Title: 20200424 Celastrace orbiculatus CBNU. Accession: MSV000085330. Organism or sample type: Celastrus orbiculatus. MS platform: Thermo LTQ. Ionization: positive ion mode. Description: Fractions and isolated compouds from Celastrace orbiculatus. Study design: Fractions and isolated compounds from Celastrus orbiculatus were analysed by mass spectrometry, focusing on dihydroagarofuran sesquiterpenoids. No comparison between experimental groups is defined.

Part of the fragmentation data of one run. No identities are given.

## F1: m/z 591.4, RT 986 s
mid (5-20%):
263.2,311.2,415.5,441.4,485.4,529.4,573.4
high (20-50%):
221.2,309.1,327.3,371.4,459.3
top (above 50% of base peak):
177.0,265.1,353.3,397.3,503.5,547.5

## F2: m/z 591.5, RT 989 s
mid (5-20%):
175.0,218.9,311.3,327.4,371.3,415.4,485.5,573.3
high (20-50%):
309.1,397.4,441.4
top (above 50% of base peak):
176.9,221.0,265.0,353.3,459.4,503.3,547.5

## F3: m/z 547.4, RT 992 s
mid (5-20%):
175.0,219.1,239.3,283.2,327.3,371.2,397.2,415.4,441.3,485.4,529.5
high (20-50%):
221.1,265.1
top (above 50% of base peak):
177.0,309.2,353.3,459.4,503.4

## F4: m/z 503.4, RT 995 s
mid (5-20%):
175.1,267.3,283.3,311.2,327.3,371.3,441.1,485.4
high (20-50%):
265.1,309.2,353.3,397.3
top (above 50% of base peak):
177.1,221.1,415.3,459.4

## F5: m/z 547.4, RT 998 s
mid (5-20%):
219.1,223.2,283.2,311.2,327.2,355.3,371.4,529.5
high (20-50%):
221.1,265.1,309.2,353.3,397.3,415.3,441.4
top (above 50% of base peak):
177.1,459.4,503.4

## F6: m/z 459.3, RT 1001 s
mid (5-20%):
175.1,223.1,239.2,283.2,397.0,441.2
high (20-50%):
221.1,265.2,309.2,327.3,353.3
top (above 50% of base peak):
133.0,177.1,371.3,415.4

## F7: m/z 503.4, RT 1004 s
mid (5-20%):
175.1,223.2,239.1,263.1,267.2,283.2,327.4,441.2
high (20-50%):
309.2,353.3,371.3,397.3,485.4
top (above 50% of base peak):
177.1,221.1,265.2,415.4,459.4

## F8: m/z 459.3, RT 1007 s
mid (5-20%):
175.0,219.2,223.3,239.2,283.1,327.2,397.3,441.3
high (20-50%):
133.0,221.1,265.2,309.2,353.4
top (above 50% of base peak):
177.1,371.2,415.4

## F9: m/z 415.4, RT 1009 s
mid (5-20%):
175.1,239.1,283.3,353.3,397.3
high (20-50%):
221.1,265.2,309.2,327.3
top (above 50% of base peak):
133.0,177.1,371.3

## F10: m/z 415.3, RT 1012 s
low (below 5%):
223.1
mid (5-20%):
175.0,195.0,239.1,283.3,353.3,397.3
high (20-50%):
221.1,265.2,309.3
top (above 50% of base peak):
132.9,177.0,327.2,371.3

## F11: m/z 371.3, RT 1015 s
low (below 5%):
175.1
mid (5-20%):
239.2,309.3
high (20-50%):
221.1,265.2,283.2,327.3,353.2
top (above 50% of base peak):
133.0,177.0

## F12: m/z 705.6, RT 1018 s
mid (5-20%):
235.1,279.1,289.4,299.2,305.3,309.1,353.2,397.3,441.4,485.4,573.5,579.4,687.5
high (20-50%):
247.1,335.3,617.4,661.5
top (above 50% of base peak):
291.2

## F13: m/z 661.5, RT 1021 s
mid (5-20%):
221.1,235.1,247.2,255.2,265.1,279.2,299.4,309.2,317.2,323.2,343.3,529.6
high (20-50%):
335.3,447.2,535.4,573.5,617.6
top (above 50% of base peak):
291.2

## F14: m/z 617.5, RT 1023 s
mid (5-20%):
177.0,193.1,221.1,235.1,255.1,265.1,273.2,279.2,299.2,317.2,403.3,485.5
high (20-50%):
247.3,529.4,573.5
top (above 50% of base peak):
291.3,335.2,491.4

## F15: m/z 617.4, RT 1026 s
mid (5-20%):
221.1,235.1,255.2,265.2,279.2,309.1,317.3,403.4,422.9,447.3,485.4
high (20-50%):
247.2,299.3,529.4,573.4
top (above 50% of base peak):
291.3,335.2,491.3

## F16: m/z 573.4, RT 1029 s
low (below 5%):
253.1,265.2,441.3
mid (5-20%):
177.0,221.1,235.1,247.2,255.2,279.1,317.4,359.3,403.4,485.5,529.4
high (20-50%):
335.3,447.4
top (above 50% of base peak):
291.3

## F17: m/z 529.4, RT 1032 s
low (below 5%):
211.2,273.3
mid (5-20%):
165.0,177.1,191.1,209.1,221.2,235.2,247.3,279.2,315.3,317.3,359.3,441.3,485.4
high (20-50%):
291.3,335.3
top (above 50% of base peak):
403.3

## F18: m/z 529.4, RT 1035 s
low (below 5%):
191.1,221.1,273.3
mid (5-20%):
165.0,177.1,209.0,247.2,279.2,315.2,317.3,359.3,441.5,485.5
high (20-50%):
335.3
top (above 50% of base peak):
291.2,403.3

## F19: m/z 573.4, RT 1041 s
mid (5-20%):
177.0,209.1,221.1,235.1,247.3,253.2,255.2,265.2,315.2,317.3,335.3,359.3,379.3,403.3,485.4,529.5
top (above 50% of base peak):
291.2,447.3

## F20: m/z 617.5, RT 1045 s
mid (5-20%):
177.0,193.0,235.2,255.1,279.3,309.1,317.3,403.4,423.2,447.4
high (20-50%):
247.2,265.1,299.2,529.5,573.5
top (above 50% of base peak):
291.2,335.2,491.4

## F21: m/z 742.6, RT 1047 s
mid (5-20%):
461.3,639.5
high (20-50%):
449.4
top (above 50% of base peak):
657.5,675.6

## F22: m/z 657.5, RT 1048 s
mid (5-20%):
265.3,331.3,387.2,425.5,443.4,449.4,451.5,453.4,469.5,479.4,487.6,497.5,515.4,577.6,595.6,603.6
high (20-50%):
621.6
top (above 50% of base peak):
639.6

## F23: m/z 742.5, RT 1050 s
mid (5-20%):
461.5,639.5
high (20-50%):
449.4
top (above 50% of base peak):
657.5,675.5

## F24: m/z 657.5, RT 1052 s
low (below 5%):
281.3,425.4,479.4
mid (5-20%):
387.4,411.5,429.4,443.4,449.5,451.5,487.5,497.3,577.7,595.6,603.6,613.7
high (20-50%):
621.6
top (above 50% of base peak):
639.6

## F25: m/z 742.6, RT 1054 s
mid (5-20%):
461.5,621.6,639.5
high (20-50%):
449.3
top (above 50% of base peak):
657.5,675.5

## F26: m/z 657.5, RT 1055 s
low (below 5%):
331.4,429.4,431.4
mid (5-20%):
265.2,387.3,443.5,449.4,479.5,497.4,515.3,595.7,603.6,613.6
high (20-50%):
621.6
top (above 50% of base peak):
639.5

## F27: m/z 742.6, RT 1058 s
mid (5-20%):
461.5,639.6
high (20-50%):
449.4
top (above 50% of base peak):
657.5,675.6

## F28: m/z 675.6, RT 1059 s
low (below 5%):
265.2,603.5
mid (5-20%):
449.4,461.5,515.5,621.6
high (20-50%):
639.6
top (above 50% of base peak):
657.5

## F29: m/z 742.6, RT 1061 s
low (below 5%):
689.5
mid (5-20%):
449.4,461.4,639.5
top (above 50% of base peak):
657.6,675.6

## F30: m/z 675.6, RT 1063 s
mid (5-20%):
449.4,461.4,515.4,621.6
high (20-50%):
639.5
top (above 50% of base peak):
657.6

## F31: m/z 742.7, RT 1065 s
mid (5-20%):
461.4,639.6
high (20-50%):
449.3
top (above 50% of base peak):
657.5,675.6

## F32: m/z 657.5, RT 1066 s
low (below 5%):
429.4,577.5
mid (5-20%):
265.1,443.4,449.4,451.5,469.5,479.5,487.4,497.4,515.4,595.5,603.6
high (20-50%):
621.6
top (above 50% of base peak):
639.6

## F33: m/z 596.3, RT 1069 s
low (below 5%):
561.1
mid (5-20%):
175.1,215.1,217.1,275.1,276.9,335.1,397.2,398.9
high (20-50%):
519.1
top (above 50% of base peak):
457.3

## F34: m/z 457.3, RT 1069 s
low (below 5%):
173.1,415.4
mid (5-20%):
157.0,193.1,217.1,257.1,335.3,379.3,439.3
high (20-50%):
175.1,215.2,235.1,293.2
top (above 50% of base peak):
233.1,275.2,355.2,397.3

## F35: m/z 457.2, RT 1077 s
low (below 5%):
173.1
mid (5-20%):
157.1,193.1,217.0,257.1,279.2,415.1,439.3
high (20-50%):
175.0,215.2,235.2,293.2,335.2
top (above 50% of base peak):
233.1,275.2,355.2,397.2

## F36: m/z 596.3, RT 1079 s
low (below 5%):
275.2,397.1,561.1
mid (5-20%):
175.1,215.1,217.0,277.0,335.1,398.9
high (20-50%):
519.2
top (above 50% of base peak):
457.2

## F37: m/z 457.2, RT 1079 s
mid (5-20%):
157.1,173.0,193.1,217.0,257.2,379.3,415.2,439.2
high (20-50%):
175.0,215.1,293.2,335.3
top (above 50% of base peak):
233.2,235.2,275.2,355.2,397.3

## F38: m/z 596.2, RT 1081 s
low (below 5%):
276.9,561.3
mid (5-20%):
175.1,215.1,217.0,275.1,335.2,397.1,399.0
high (20-50%):
519.2
top (above 50% of base peak):
457.2

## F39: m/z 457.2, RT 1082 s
low (below 5%):
337.1,415.2
mid (5-20%):
157.0,193.0,217.1,257.2,279.2,379.3,439.3
high (20-50%):
175.1,215.1,235.2,293.1,335.3
top (above 50% of base peak):
233.2,275.1,355.2,397.3

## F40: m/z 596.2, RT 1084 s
low (below 5%):
337.2,561.3
mid (5-20%):
175.0,215.1,217.0,275.1,276.9,335.2,397.1,398.9,519.2
top (above 50% of base peak):
457.2

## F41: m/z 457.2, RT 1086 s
low (below 5%):
173.1
mid (5-20%):
157.0,193.1,217.1,257.2,279.2,379.3,415.1,439.3
high (20-50%):
175.1,215.2,293.2,335.2
top (above 50% of base peak):
233.2,235.1,275.2,355.2,397.3

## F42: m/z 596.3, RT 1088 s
low (below 5%):
561.2
mid (5-20%):
175.1,215.2,217.0,275.2,276.9,335.2,397.2,399.0
high (20-50%):
519.1
top (above 50% of base peak):
457.2

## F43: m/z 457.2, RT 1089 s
low (below 5%):
279.3
mid (5-20%):
157.0,193.1,217.1,257.1,337.1,379.2,415.1,439.3
high (20-50%):
175.0,215.1,293.3,335.3
top (above 50% of base peak):
233.2,235.1,275.2,355.2,397.2

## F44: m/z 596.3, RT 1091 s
low (below 5%):
275.2
mid (5-20%):
175.0,215.1,217.1,276.9,335.2,397.3,399.0
high (20-50%):
519.1
top (above 50% of base peak):
457.2

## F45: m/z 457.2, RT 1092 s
mid (5-20%):
157.1,193.1,217.0,257.1,337.2,379.4,415.1,439.3
high (20-50%):
175.1,215.1,235.2,293.2,335.2,397.3
top (above 50% of base peak):
233.1,275.2,355.3

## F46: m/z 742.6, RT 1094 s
low (below 5%):
621.6
mid (5-20%):
461.5,639.6
high (20-50%):
449.4
top (above 50% of base peak):
657.6,675.5

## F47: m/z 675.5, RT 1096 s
low (below 5%):
265.3,515.4
mid (5-20%):
405.3,449.4,461.5,621.6
high (20-50%):
639.6
top (above 50% of base peak):
657.5

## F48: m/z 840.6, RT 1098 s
low (below 5%):
567.5
mid (5-20%):
523.6,563.6,565.7
high (20-50%):
537.6,549.6
top (above 50% of base peak):
551.6

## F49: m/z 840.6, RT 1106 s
mid (5-20%):
523.7,563.6,565.6,567.7
high (20-50%):
537.6,549.6
top (above 50% of base peak):
551.6

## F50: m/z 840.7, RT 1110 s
mid (5-20%):
523.7,563.7,565.6
high (20-50%):
537.7,549.6
top (above 50% of base peak):
551.6

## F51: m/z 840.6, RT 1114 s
low (below 5%):
567.6
mid (5-20%):
523.6,563.7,565.7
high (20-50%):
537.7,549.7
top (above 50% of base peak):
551.6

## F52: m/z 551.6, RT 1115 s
mid (5-20%):
163.0,207.3,253.3,271.1,297.2,313.4
high (20-50%):
165.1,221.3
top (above 50% of base peak):
239.3

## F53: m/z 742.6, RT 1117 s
mid (5-20%):
449.3,461.5,639.5
top (above 50% of base peak):
657.5,675.5

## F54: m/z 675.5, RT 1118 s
low (below 5%):
265.1,405.3
mid (5-20%):
449.4,461.5,515.5,621.6
high (20-50%):
639.5
top (above 50% of base peak):
657.6

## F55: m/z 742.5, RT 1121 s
mid (5-20%):
449.4,461.4,639.5
top (above 50% of base peak):
657.5,675.5

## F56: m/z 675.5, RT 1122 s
mid (5-20%):
265.2,405.3,449.4,461.5,515.5,621.5
high (20-50%):
639.5
top (above 50% of base peak):
657.6

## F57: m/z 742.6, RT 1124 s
low (below 5%):
689.5
mid (5-20%):
449.4,461.4,639.5
top (above 50% of base peak):
657.5,675.5

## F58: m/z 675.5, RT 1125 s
mid (5-20%):
449.3,461.4,515.5,621.6
high (20-50%):
639.6
top (above 50% of base peak):
657.6

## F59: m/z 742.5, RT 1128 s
mid (5-20%):
449.4,461.4,639.5
top (above 50% of base peak):
657.6,675.5

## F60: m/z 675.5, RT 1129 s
low (below 5%):
405.4,497.4
mid (5-20%):
265.2,449.4,461.4,515.5,621.6
high (20-50%):
639.6
top (above 50% of base peak):
657.6

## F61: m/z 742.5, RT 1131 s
low (below 5%):
461.4
mid (5-20%):
449.3,639.6
top (above 50% of base peak):
657.5,675.5

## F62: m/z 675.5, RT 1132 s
mid (5-20%):
265.2,405.4,449.3,461.4,515.5,621.6
high (20-50%):
639.5
top (above 50% of base peak):
657.6

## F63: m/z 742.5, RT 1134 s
mid (5-20%):
449.4,639.6
top (above 50% of base peak):
657.5,675.5

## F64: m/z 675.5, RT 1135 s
mid (5-20%):
265.3,405.4,449.4,461.4,515.5,621.6
high (20-50%):
639.6
top (above 50% of base peak):
657.5

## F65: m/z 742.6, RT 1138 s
mid (5-20%):
449.4,639.5
top (above 50% of base peak):
657.5,675.5

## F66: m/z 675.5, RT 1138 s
mid (5-20%):
405.3,449.4,461.4,515.5,621.6
high (20-50%):
639.6
top (above 50% of base peak):
657.5

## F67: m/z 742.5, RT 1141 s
mid (5-20%):
449.4,639.5
top (above 50% of base peak):
657.5,675.5

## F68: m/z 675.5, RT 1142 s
low (below 5%):
405.3
mid (5-20%):
449.3,461.5,515.5,621.6
high (20-50%):
639.6
top (above 50% of base peak):
657.5

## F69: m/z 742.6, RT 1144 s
low (below 5%):
689.5
mid (5-20%):
449.4,639.5
top (above 50% of base peak):
657.5,675.5

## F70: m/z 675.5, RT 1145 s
low (below 5%):
405.4
mid (5-20%):
265.3,449.4,461.4,515.5,621.6
high (20-50%):
639.6
top (above 50% of base peak):
657.5

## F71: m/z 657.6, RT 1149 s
low (below 5%):
513.5,577.7
mid (5-20%):
425.4,429.5,443.5,449.3,469.3,531.3,595.5,613.6,621.6
top (above 50% of base peak):
639.6

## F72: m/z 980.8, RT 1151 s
low (below 5%):
425.5
mid (5-20%):
429.5,431.4,443.4,515.5,531.4,603.5,931.7
high (20-50%):
449.3,621.5,699.6
top (above 50% of base peak):
639.6,657.6,895.7,913.7

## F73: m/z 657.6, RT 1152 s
low (below 5%):
331.3,425.6
mid (5-20%):
443.6,449.5,451.4,595.6,603.6,613.4,621.7
top (above 50% of base peak):
639.6

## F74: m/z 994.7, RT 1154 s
low (below 5%):
429.3,431.4,577.6,595.6
mid (5-20%):
443.5,515.5,531.4,533.5,603.6,671.6,945.7
high (20-50%):
449.4,621.5,713.6
top (above 50% of base peak):
639.5,657.6,909.8,927.7
